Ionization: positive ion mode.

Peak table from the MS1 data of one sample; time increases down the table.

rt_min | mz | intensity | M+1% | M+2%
16.63 | 102.070 | 1.3e1 | - | -
16.63 | 124.087 | 1.2e1 | - | -
16.64 | 676.656 | 5.5e1 | - | -
16.64 | 577.538 | 5.4e1 | - | -
16.64 | 637.642 | 5.0e1 | - | -
16.64 | 629.563 | 4.5e1 | - | -
16.64 | 397.318 | 4.3e1 | - | -
16.64 | 480.449 | 3.1e1 | - | -
16.64 | 470.474 | 2.4e1 | - | -
16.64 | 313.233 | 2.2e1 | - | -
16.64 | 327.242 | 1.6e1 | - | -
16.65 | 565.546 | 6.7e1 | - | -
16.65 | 591.568 | 5.9e1 | - | -
16.65 | 526.529 | 5.7e1 | - | -
16.65 | 512.517 | 5.2e1 | - | -
16.65 | 678.685 | 5.1e1 | - | -
16.65 | 645.609 | 3.9e1 | - | -
16.65 | 129.988 | 3.5e1 | - | -
16.65 | 482.466 | 3.4e1 | - | -
16.65 | 740.695 | 2.0e1 | - | -
16.66 | 600.544 | 5.6e1 | - | -
16.66 | 561.512 | 4.8e1 | - | -
16.66 | 575.517 | 4.7e1 | - | -
16.66 | 518.456 | 3.2e1 | - | -
16.66 | 504.453 | 2.6e1 | - | -
16.66 | 715.678 | 2.6e1 | - | -
16.66 | 103.959 | 2.5e1 | - | -
16.67 | 672.644 | 5.7e1 | - | -
16.67 | 532.487 | 5.1e1 | - | -
16.67 | 704.708 | 4.3e1 | - | -
16.67 | 661.646 | 3.5e1 | - | -
16.67 | 186.150 | 1.6e1 | - | -
16.68 | 664.658 | 6.3e1 | - | -
16.68 | 429.245 | 5.4e1 | - | -
16.68 | 436.344 | 4.8e1 | - | -
16.68 | 570.586 | 4.3e1 | - | -
16.68 | 732.737 | 2.3e1 | - | -
16.68 | 147.938 | 1.8e1 | - | -
16.68 | 102.126 | 1.4e1 | - | -
16.68 | 476.412 | 1.4e1 | - | -
16.68 | 408.348 | 1.2e1 | - | -
16.68 | 546.499 | 4.4e1 | - | -
16.68 | 665.678 | 3.9e1 | - | -
16.68 | 612.640 | 3.4e1 | - | -
16.68 | 691.678 | 2.7e1 | - | -
16.68 | 528.545 | 2.6e1 | - | -
16.68 | 519.453 | 1.8e1 | - | -
16.69 | 718.701 | 5.0e1 | - | -
16.69 | 558.495 | 4.1e1 | - | -
16.69 | 422.333 | 3.5e1 | - | -
16.69 | 506.464 | 3.1e1 | - | -
16.69 | 612.541 | 3.0e1 | - | -
16.69 | 326.878 | 2.1e1 | - | -
16.69 | 721.739 | 1.6e1 | - | -
16.70 | 569.578 | 4.3e1 | - | -
16.71 | 658.620 | 6.1e1 | - | -
16.71 | 704.695 | 4.1e1 | - | -
16.71 | 716.694 | 4.1e1 | - | -
16.71 | 338.344 | 3.2e1 | - | -
16.71 | 657.608 | 3.0e1 | - | -
16.71 | 279.152 | 2.4e1 | - | -
16.72 | 597.611 | 5.1e1 | - | -
16.72 | 539.531 | 4.9e1 | - | -
16.72 | 566.883 | 4.3e1 | - | -
16.72 | 357.255 | 2.3e1 | - | -
16.72 | 517.447 | 1.9e1 | - | -
16.72 | 454.437 | 1.4e1 | - | -
16.73 | 617.588 | 4.7e1 | - | -
16.73 | 629.560 | 4.1e1 | - | -
16.73 | 537.526 | 4.1e1 | - | -
16.73 | 443.333 | 3.7e1 | - | -
16.73 | 533.476 | 3.2e1 | - | -
16.73 | 521.482 | 3.2e1 | - | -
16.73 | 491.437 | 2.2e1 | - | -
16.73 | 745.751 | 1.6e1 | - | -
16.73 | 758.723 | 1.5e1 | - | -
16.73 | 906.820 | 1.2e1 | - | -
16.74 | 635.621 | 5.9e1 | - | -
16.74 | 549.513 | 4.5e1 | - | -
16.74 | 498.497 | 4.1e1 | - | -
16.74 | 701.680 | 2.1e1 | - | -
16.74 | 611.165 | 1.5e1 | - | -
16.74 | 628.570 | 5.9e1 | - | -
16.74 | 684.641 | 4.4e1 | - | -
16.74 | 539.539 | 3.9e1 | - | -
16.74 | 802.799 | 1.7e1 | - | -
16.75 | 522.501 | 6.8e1 | 49 | -
16.75 | 619.584 | 6.8e1 | - | -
16.75 | 534.496 | 6.5e1 | - | -
16.75 | 728.716 | 3.3e1 | - | -
16.75 | 669.611 | 3.2e1 | - | -
16.75 | 681.669 | 3.2e1 | - | -
16.75 | 556.573 | 3.2e1 | - | -
16.75 | 170.093 | 1.4e1 | - | -
16.75 | 736.656 | 1.3e1 | - | -
16.76 | 484.482 | 4.1e1 | - | -
16.76 | 687.656 | 3.6e1 | - | -
16.76 | 544.479 | 3.3e1 | - | -
16.76 | 507.465 | 2.4e1 | - | -
16.76 | 717.709 | 2.2e1 | - | -
16.76 | 147.932 | 2.1e1 | - | -
16.76 | 786.769 | 1.2e1 | - | -
16.77 | 605.578 | 6.6e1 | - | -
16.77 | 661.643 | 5.1e1 | - | -
16.77 | 506.474 | 4.1e1 | - | -
16.77 | 394.306 | 3.4e1 | - | -
16.77 | 542.556 | 3.0e1 | - | -
16.77 | 619.434 | 2.2e1 | - | -
16.77 | 477.409 | 1.9e1 | - | -
16.77 | 422.345 | 1.9e1 | - | -
16.78 | 265.960 | 7.0e1 | - | -
16.78 | 652.662 | 6.2e1 | - | -
16.78 | 567.556 | 5.7e1 | - | -
16.78 | 520.488 | 4.5e1 | - | -
16.78 | 498.900 | 4.2e1 | - | -
16.78 | 724.676 | 2.5e1 | - | -
16.78 | 711.640 | 2.0e1 | - | -
16.78 | 713.675 | 1.9e1 | - | -
16.78 | 790.771 | 1.2e1 | - | -
16.79 | 391.284 | 7.0e1 | - | -
16.79 | 560.509 | 5.5e1 | - | -
16.79 | 614.568 | 5.4e1 | - | -
16.79 | 645.601 | 4.8e1 | - | -
16.79 | 600.539 | 4.8e1 | - | -
16.79 | 649.647 | 4.2e1 | - | -
16.79 | 548.509 | 6.8e1 | - | -
16.79 | 591.558 | 6.4e1 | - | -
16.79 | 508.482 | 6.0e1 | - | -
16.79 | 553.541 | 5.7e1 | - | -
16.79 | 686.653 | 4.8e1 | - | -
16.79 | 505.445 | 1.8e1 | - | -
16.79 | 584.477 | 1.8e1 | - | -
16.79 | 468.450 | 1.6e1 | - | -
16.79 | 748.755 | 1.1e1 | - | -
16.80 | 628.579 | 6.0e1 | - | -
16.80 | 720.709 | 3.7e1 | - | -
16.80 | 355.274 | 3.6e1 | - | -
16.80 | 507.451 | 2.7e1 | - | -
16.80 | 663.473 | 2.1e1 | - | -
16.80 | 773.802 | 1.2e1 | - | -
16.81 | 546.506 | 5.0e1 | - | -
16.81 | 575.527 | 4.9e1 | - | -
16.81 | 399.302 | 3.6e1 | - | -
16.81 | 634.871 | 2.9e1 | - | -
16.81 | 385.289 | 2.5e1 | - | -
16.81 | 415.286 | 2.4e1 | - | -
16.81 | 462.858 | 1.7e1 | - | -
16.82 | 617.574 | 6.6e1 | - | -
16.82 | 510.493 | 6.3e1 | - | -
16.82 | 569.581 | 4.5e1 | - | -
16.82 | 625.642 | 4.3e1 | - | -
16.82 | 523.502 | 3.5e1 | - | -
16.82 | 514.532 | 2.2e1 | - | -
16.82 | 357.263 | 1.7e1 | - | -
16.83 | 593.581 | 6.7e1 | - | -
16.83 | 527.546 | 3.6e1 | - | -
16.83 | 685.640 | 3.0e1 | - | -
16.83 | 712.675 | 3.0e1 | - | -
16.83 | 103.957 | 2.6e1 | - | -
16.83 | 557.464 | 1.9e1 | - | -
16.83 | 575.393 | 1.8e1 | - | -
16.84 | 638.649 | 7.1e1 | - | -
16.84 | 556.564 | 5.8e1 | - | -
16.84 | 690.689 | 5.8e1 | - | -
16.84 | 647.614 | 5.1e1 | - | -
16.84 | 651.642 | 5.1e1 | - | -
16.84 | 702.683 | 5.1e1 | - | -
16.84 | 601.536 | 4.8e1 | - | -
16.84 | 537.516 | 4.5e1 | - | -
16.84 | 693.681 | 3.5e1 | - | -
16.84 | 558.494 | 3.4e1 | - | -
16.84 | 528.548 | 3.2e1 | - | -
16.84 | 497.487 | 2.2e1 | - | -
16.84 | 495.466 | 2.1e1 | - | -
16.84 | 727.678 | 1.9e1 | - | -
16.84 | 499.389 | 1.7e1 | - | -
16.84 | 456.458 | 1.3e1 | - | -
16.85 | 526.526 | 6.8e1 | - | -
16.85 | 551.188 | 4.5e1 | - | -
16.85 | 443.334 | 3.8e1 | - | -
16.85 | 703.675 | 3.7e1 | - | -
16.85 | 724.663 | 2.7e1 | - | -
16.85 | 552.169 | 2.6e1 | - | -
16.85 | 468.444 | 2.0e1 | - | -
16.85 | 614.560 | 6.3e1 | - | -
16.85 | 559.489 | 3.9e1 | - | -
16.85 | 484.486 | 3.1e1 | - | -
16.85 | 478.437 | 2.6e1 | - | -
16.85 | 457.340 | 1.9e1 | - | -
16.85 | 136.024 | 1.8e1 | - | -
16.86 | 619.594 | 6.8e1 | - | -
16.86 | 670.618 | 5.3e1 | - | -
16.86 | 637.636 | 5.1e1 | - | -
16.86 | 687.640 | 3.8e1 | - | -
16.86 | 573.506 | 3.4e1 | - | -
16.86 | 399.309 | 3.2e1 | - | -
16.86 | 552.180 | 3.0e1 | - | -
16.86 | 728.711 | 2.6e1 | - | -
16.87 | 663.653 | 5.1e1 | - | -
16.87 | 600.546 | 4.9e1 | - | -
